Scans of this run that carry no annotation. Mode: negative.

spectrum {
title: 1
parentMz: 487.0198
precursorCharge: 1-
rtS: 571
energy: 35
n,m/z (Th),Intensity
1,322.9923,999
2,302.9860,859
3,342.9983,605
4,363.0052,328
5,316.9822,278
6,266.9860,276
7,61.9881,251
8,340.9821,152
9,290.9864,135
10,272.9946,123
11,338.9864,111
12,382.9741,110
13,351.1361,109
14,110.9758,105
15,402.9817,103
16,236.1050,102
17,252.9887,101
18,383.0120,100
19,146.9656,82
20,336.9893,79
21,204.9889,75
22,112.9854,71
23,386.9872,69
24,221.1543,61
25,346.9749,58
26,308.8449,55
27,404.0504,52
28,300.9896,52
29,469.0491,51
30,216.9896,51
31,273.7585,49
32,123.9795,47
}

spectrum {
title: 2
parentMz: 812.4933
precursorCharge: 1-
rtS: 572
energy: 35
n,m/z (Th),Intensity
1,61.9881,999
2,253.2171,96
3,281.2477,59
4,565.4796,46
5,221.1536,46
6,701.0306,43
7,203.0098,41
8,114.9621,40
9,122.1467,40
10,374.0779,40
11,759.6361,39
12,147.1477,38
13,497.0332,37
14,251.1692,34
}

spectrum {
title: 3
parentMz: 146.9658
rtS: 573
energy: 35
n,m/z (Th),Intensity
1,61.9881,999
}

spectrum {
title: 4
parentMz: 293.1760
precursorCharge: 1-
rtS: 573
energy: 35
n,m/z (Th),Intensity
1,221.1545,999
2,236.1051,590
3,220.1467,468
4,205.1232,75
5,192.1152,62
6,71.0135,56
7,177.0917,48
8,293.1759,36
}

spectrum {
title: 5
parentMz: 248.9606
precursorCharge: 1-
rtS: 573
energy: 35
n,m/z (Th),Intensity
1,112.9853,999
2,92.9195,38
}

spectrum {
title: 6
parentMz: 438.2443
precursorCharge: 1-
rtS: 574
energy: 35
n,m/z (Th),Intensity
1,61.9881,999
2,89.0240,719
3,378.9792,440
4,354.9792,370
5,318.9801,300
6,290.9862,276
7,398.9860,273
8,332.9774,265
9,266.9862,262
10,314.9879,245
11,150.0028,212
12,338.9873,201
13,358.9944,173
14,282.9828,168
15,252.9890,155
16,216.9894,151
17,149.9897,150
18,310.9931,146
19,112.9851,137
20,329.9852,135
21,68.0810,135
22,304.9835,134
}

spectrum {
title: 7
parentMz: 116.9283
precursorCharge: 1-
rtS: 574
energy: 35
n,m/z (Th),Intensity
1,99.9255,999
2,116.9282,767
3,73.0291,163
4,100.9254,104
}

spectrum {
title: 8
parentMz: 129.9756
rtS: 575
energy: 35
n,m/z (Th),Intensity
1,61.9881,999
}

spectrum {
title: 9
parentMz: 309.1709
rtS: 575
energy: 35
n,m/z (Th),Intensity
1,204.9891,999
2,309.1724,565
3,209.1540,551
4,152.0838,494
5,104.9534,394
6,96.9597,357
7,224.9958,262
8,192.9890,189
9,179.1071,172
10,265.1800,163
11,261.0206,156
12,302.1335,147
13,209.1642,146
14,254.7241,142
15,260.2708,139
16,70.0655,133
17,302.9309,132
18,298.2147,129
19,52.9594,124
}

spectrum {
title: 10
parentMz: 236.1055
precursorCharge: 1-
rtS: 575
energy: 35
n,m/z (Th),Intensity
1,101.9405,999
2,236.1054,659
3,177.0921,550
4,145.9305,475
5,58.9580,333
6,145.8094,293
7,98.0623,271
8,155.0462,262
9,199.8740,247
}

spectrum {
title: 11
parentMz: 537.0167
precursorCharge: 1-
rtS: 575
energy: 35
n,m/z (Th),Intensity
1,352.9828,999
2,372.9885,884
3,392.9952,563
4,413.0024,265
5,61.9879,219
6,302.9854,190
7,366.9795,174
8,322.9923,137
9,129.9753,116
10,433.0060,105
11,350.9866,100
12,266.9853,91
13,340.9827,76
14,204.9900,73
15,316.9830,69
16,63.9818,67
17,278.9841,67
18,169.0206,61
19,135.8361,60
20,465.1169,58
21,98.0577,57
22,146.1335,55
23,134.9395,55
24,101.0614,52
25,91.9273,48
}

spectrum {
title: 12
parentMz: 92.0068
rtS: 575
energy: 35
n,m/z (Th),Intensity
1,51.8179,999
2,90.2932,899
3,77.5481,898
4,76.0651,840
5,84.8567,840
6,51.9304,830
7,63.0752,813
}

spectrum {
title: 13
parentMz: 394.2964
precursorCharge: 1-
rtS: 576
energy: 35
n,m/z (Th),Intensity
1,146.9384,999
2,102.9484,607
3,190.9280,524
4,354.9802,462
5,326.1872,310
6,334.9926,158
7,130.9923,125
8,314.9872,123
9,222.9987,123
10,61.9878,122
11,285.8030,119
12,290.2465,112
13,279.7146,111
14,259.2065,104
15,68.9625,104
16,331.6910,104
17,72.0864,104
18,125.1060,103
}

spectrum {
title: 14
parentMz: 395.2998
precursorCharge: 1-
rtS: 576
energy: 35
n,m/z (Th),Intensity
1,146.9384,999
2,190.9282,831
3,102.9483,760
4,191.9460,372
5,354.9795,301
6,374.9864,296
7,311.1685,289
8,61.9880,210
9,328.9229,200
10,314.9867,197
11,80.0130,184
12,149.9583,184
13,153.0340,167
14,56.0352,163
15,117.1449,152
16,96.0932,148
}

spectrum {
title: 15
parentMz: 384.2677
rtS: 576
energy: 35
n,m/z (Th),Intensity
1,112.9853,999
2,180.9726,107
3,278.9862,95
4,281.0016,83
5,344.9775,77
6,240.9895,72
7,260.9958,70
8,231.0053,50
9,180.9001,42
10,254.9845,41
11,316.9813,41
12,236.9946,41
13,304.9852,38
14,340.7593,38
15,92.9196,37
16,55.9285,32
17,214.9713,31
}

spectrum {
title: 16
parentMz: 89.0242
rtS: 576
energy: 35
n,m/z (Th),Intensity
1,89.0241,999
2,86.7250,175
3,73.8267,163
4,79.0231,152
5,78.3190,141
6,57.1368,140
7,78.7668,139
}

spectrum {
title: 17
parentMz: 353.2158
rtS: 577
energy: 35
n,m/z (Th),Intensity
1,353.2155,999
2,183.0118,340
3,332.9774,76
4,266.9862,57
5,248.9953,43
6,216.9895,32
7,228.9891,24
8,160.1812,21
9,96.9595,19
10,118.8576,19
11,269.0025,18
12,133.1477,16
13,64.0863,16
14,115.0389,15
15,73.0877,15
}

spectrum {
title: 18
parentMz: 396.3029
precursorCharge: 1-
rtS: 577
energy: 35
n,m/z (Th),Intensity
1,112.9851,999
2,311.1690,981
3,191.9460,883
4,68.9952,803
5,146.9228,791
6,61.9880,642
7,356.9767,589
8,102.9329,529
9,376.9846,515
10,150.0141,446
11,149.9873,430
12,192.9279,388
13,150.0009,377
14,146.9609,340
15,234.2102,318
16,339.7433,309
17,331.0043,303
18,204.8482,285
19,370.7876,276
}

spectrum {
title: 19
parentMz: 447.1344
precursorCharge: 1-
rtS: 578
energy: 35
n,m/z (Th),Intensity
1,447.1339,999
2,78.9587,105
3,149.0005,103
4,311.1690,32
5,174.9557,24
6,179.0108,16
7,431.1024,13
8,96.9691,11
9,242.9433,9
10,61.9879,9
11,146.9607,9
12,158.9247,9
13,112.9850,8
14,322.9919,7
15,302.9858,6
16,68.9953,6
17,320.9962,5
18,205.1600,5
}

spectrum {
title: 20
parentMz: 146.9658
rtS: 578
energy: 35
n,m/z (Th),Intensity
1,61.9881,999
}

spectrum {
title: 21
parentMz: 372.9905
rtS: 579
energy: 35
n,m/z (Th),Intensity
1,266.9863,999
2,228.9892,885
3,332.9782,809
4,248.9963,572
5,269.0019,421
6,304.9828,393
7,216.9884,291
8,192.9894,216
9,204.9887,205
10,352.9837,193
11,286.9922,162
12,292.9838,159
13,282.9804,154
14,372.9904,144
15,236.9950,139
16,254.9857,138
17,78.9587,132
18,326.2318,121
}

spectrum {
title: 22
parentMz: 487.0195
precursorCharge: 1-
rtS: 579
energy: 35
n,m/z (Th),Intensity
1,322.9921,999
2,302.9860,704
3,342.9981,641
4,316.9827,385
5,340.9835,356
6,363.0047,343
7,266.9863,320
8,290.9863,249
9,61.9879,234
10,338.9869,170
11,318.9814,166
12,382.9732,152
13,386.9882,141
14,112.9847,135
15,366.9806,125
16,446.9893,115
17,272.9956,108
18,346.9753,106
19,378.9788,99
20,242.9869,98
21,292.9839,98
22,300.9904,93
23,204.9891,92
24,117.9621,88
25,328.9844,87
26,367.7028,85
27,74.0866,85
28,127.0134,85
29,248.9956,82
30,51.0588,81
31,164.0172,80
32,68.9953,80
33,342.7395,79
34,55.9624,79
}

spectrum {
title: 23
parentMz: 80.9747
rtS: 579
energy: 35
n,m/z (Th),Intensity
1,70.0268,999
2,56.8113,990
3,62.1611,957
4,58.8852,846
5,54.4664,845
}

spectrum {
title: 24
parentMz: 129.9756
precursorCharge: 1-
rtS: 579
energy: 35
n,m/z (Th),Intensity
1,61.9881,999
}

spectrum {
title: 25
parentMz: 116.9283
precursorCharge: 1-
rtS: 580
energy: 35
n,m/z (Th),Intensity
1,99.9255,999
2,116.9282,808
3,73.0290,140
4,100.9256,74
5,79.0122,49
6,111.0632,46
}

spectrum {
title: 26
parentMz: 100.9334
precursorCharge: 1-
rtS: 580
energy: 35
n,m/z (Th),Intensity
1,95.4534,999
2,66.2026,904
3,67.4704,889
4,61.2736,884
5,56.8972,831
6,56.0641,830
}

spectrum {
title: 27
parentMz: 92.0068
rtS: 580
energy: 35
n,m/z (Th),Intensity
1,68.4700,999
2,77.8908,927
3,87.0600,821
}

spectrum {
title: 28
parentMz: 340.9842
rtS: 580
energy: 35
n,m/z (Th),Intensity
1,254.9862,999
2,216.9892,680
3,183.0117,616
4,320.9776,514
5,236.9951,439
6,92.9952,345
7,154.9920,314
8,204.9891,260
9,174.9986,218
10,61.9880,152
11,82.9604,121
}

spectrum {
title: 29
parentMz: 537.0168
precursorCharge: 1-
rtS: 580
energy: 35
n,m/z (Th),Intensity
1,352.9826,999
2,372.9890,825
3,392.9956,664
4,413.0005,402
5,61.9881,348
6,302.9865,320
7,366.9800,286
8,316.9825,182
9,266.9860,169
10,129.9751,139
11,112.9852,137
12,322.9931,135
13,254.9852,122
14,436.9829,115
15,433.0083,112
16,242.9861,105
17,340.9842,104
18,350.9867,82
19,217.1235,80
20,438.7543,79
21,52.9618,79
22,92.9951,78
23,357.7097,75
24,199.1001,74
25,81.1154,71
}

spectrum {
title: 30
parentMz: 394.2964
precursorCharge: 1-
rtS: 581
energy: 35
n,m/z (Th),Intensity
1,146.9382,999
2,326.1870,802
3,102.9486,753
4,190.9283,745
5,61.9878,425
6,180.9890,367
7,354.9805,280
8,130.9923,249
9,330.9789,241
10,374.9857,240
11,59.0135,205
12,348.4082,183
13,182.9865,180
14,145.9413,177
15,127.8619,165
16,310.9944,165
17,121.9433,164
18,62.9891,162
19,73.9797,159
20,148.9206,157
21,156.0057,156
22,178.8965,155
23,66.0797,151
}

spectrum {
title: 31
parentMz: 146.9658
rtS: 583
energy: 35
n,m/z (Th),Intensity
1,61.9881,999
}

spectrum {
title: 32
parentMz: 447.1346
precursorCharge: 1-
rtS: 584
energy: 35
n,m/z (Th),Intensity
1,311.1689,999
2,174.9556,586
3,447.1345,443
4,302.9862,314
5,112.9852,277
6,61.9879,196
7,242.9432,171
8,149.9891,159
9,146.9608,150
10,150.0024,140
11,290.9860,139
12,204.9893,136
13,150.0098,133
14,68.9954,130
15,322.9928,128
16,183.0113,125
17,342.9988,117
18,421.7449,111
19,318.9799,105
20,50.9798,104
21,149.9818,103
22,299.0131,102
23,68.0511,96
24,175.9690,89
25,168.9889,88
}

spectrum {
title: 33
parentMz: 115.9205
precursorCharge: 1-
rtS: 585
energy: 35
n,m/z (Th),Intensity
1,99.9254,999
2,115.9202,678
3,72.0450,81
4,105.0025,80
}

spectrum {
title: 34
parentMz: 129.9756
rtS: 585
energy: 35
n,m/z (Th),Intensity
1,61.9881,999
}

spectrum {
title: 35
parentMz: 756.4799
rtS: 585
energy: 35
n,m/z (Th),Intensity
1,253.2171,999
2,688.4918,442
3,255.2328,331
}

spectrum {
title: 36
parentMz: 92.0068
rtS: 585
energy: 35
n,m/z (Th),Intensity
1,60.4026,999
2,55.0326,955
3,81.8223,919
4,51.5205,878
5,89.2389,874
6,70.1574,852
}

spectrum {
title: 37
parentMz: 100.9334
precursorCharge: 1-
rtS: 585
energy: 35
n,m/z (Th),Intensity
1,94.1871,999
2,66.7783,994
3,74.9178,929
4,63.2247,918
5,50.7011,892
6,94.8330,892
7,51.5326,836
8,68.2392,827
9,69.0124,813
10,72.3017,803
}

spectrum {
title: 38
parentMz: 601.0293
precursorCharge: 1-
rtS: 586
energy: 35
n,m/z (Th),Intensity
1,376.9830,999
2,396.9876,872
3,416.9966,726
4,437.0007,618
5,61.9881,525
6,457.0075,382
7,326.9870,262
8,340.9826,255
9,390.9795,251
10,346.9927,162
11,374.9846,131
12,410.9863,120
13,414.9775,120
14,302.9851,118
15,63.0722,116
16,434.0044,110
17,378.9793,110
18,228.9886,109
19,384.9890,108
20,562.8824,103
21,229.1953,102
22,290.7243,101
23,235.8949,100
24,116.0669,96
25,192.9871,94
}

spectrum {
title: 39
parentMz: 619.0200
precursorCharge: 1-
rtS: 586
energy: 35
n,m/z (Th),Intensity
1,414.9785,999
2,434.9856,637
3,454.9926,469
4,474.9955,300
5,364.9829,229
6,61.9880,221
7,255.2328,207
8,384.9898,177
9,495.0043,160
10,428.9758,144
11,345.9845,119
12,432.9905,117
13,266.9854,112
14,152.9957,94
15,248.9956,91
16,534.1891,84
17,534.6018,79
18,227.2013,78
19,292.2072,76
20,150.8355,74
21,314.9872,70
22,338.0550,69
23,610.4097,68
24,204.9887,66
25,498.9840,66
26,298.9931,66
27,111.1493,64
}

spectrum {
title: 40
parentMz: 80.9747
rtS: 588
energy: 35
n,m/z (Th),Intensity
1,51.7812,999
2,51.8015,976
3,58.1138,948
4,56.3549,933
}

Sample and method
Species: Vibrio cholerae
MS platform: Thermo Fusion Orbitrap
This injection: material: bacterial cells; strain: N16961 background; method: rp neg; sample source: Bacterial origin; factor: mutanat
Study: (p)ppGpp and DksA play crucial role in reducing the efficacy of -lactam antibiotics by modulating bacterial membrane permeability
